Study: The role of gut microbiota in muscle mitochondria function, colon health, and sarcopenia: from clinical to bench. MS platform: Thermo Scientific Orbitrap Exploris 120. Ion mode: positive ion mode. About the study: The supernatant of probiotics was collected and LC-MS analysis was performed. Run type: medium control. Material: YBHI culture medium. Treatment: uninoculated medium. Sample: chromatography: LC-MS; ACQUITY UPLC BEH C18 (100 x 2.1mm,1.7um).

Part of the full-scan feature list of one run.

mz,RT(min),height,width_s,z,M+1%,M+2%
568.2,4.23,4.6e5,3,-,-,-
1022.5,4.23,4.0e5,3,-,-,-
731.4,4.23,3.8e5,3,-,-,-
331.7,4.23,3.0e5,5,-,-,-
536.7,4.23,2.6e5,4,-,-,-
889.5,4.23,2.4e5,8,-,-,-
541.8,4.23,2.3e5,5,-,-,-
600.3,4.25,3.2e6,3,1,27,-
669.4,4.25,2.6e6,3,1,34,-
785.4,4.25,1.6e6,4,1,45,-
419.2,4.25,1.1e6,4,-,-,-
335.2,4.25,8.2e5,4,-,-,-
489.3,4.25,5.6e5,3,-,-,-
857.4,4.25,5.1e5,3,-,-,-
789.9,4.25,4.4e5,5,-,-,-
836.4,4.25,4.2e5,3,1,56,-
297.2,4.25,2.8e5,5,-,-,-
423.2,4.25,2.6e5,5,-,-,-
182.1,4.25,2.4e5,47,-,-,-
314.2,4.25,2.4e5,5,-,-,-
521.3,4.26,2.1e6,3,-,-,-
406.2,4.26,1.7e6,3,-,-,-
445.2,4.26,1.1e6,3,-,-,-
405.2,4.26,9.0e5,6,-,-,-
1041.5,4.26,8.8e5,3,1,61,-
239.1,4.26,8.6e5,6,-,-,-
400.2,4.26,5.9e5,7,-,-,-
428.2,4.26,5.6e5,5,-,-,-
156.6,4.26,5.3e5,5,-,-,-
71.6,4.26,4.4e5,3,-,-,-
777.4,4.26,4.4e5,4,1,49,-
442.2,4.26,4.2e5,5,-,-,-
469.2,4.26,4.0e5,4,-,-,-
777.9,4.26,3.9e5,4,-,-,-
635.3,4.26,3.5e5,3,-,-,-
331.0,4.26,3.2e5,4,-,-,-
668.3,4.26,2.5e5,3,-,-,-
258.1,4.27,3.2e6,3,-,-,-
498.2,4.27,1.9e6,3,1,23,-
238.0,4.27,1.3e6,3,-,-,-
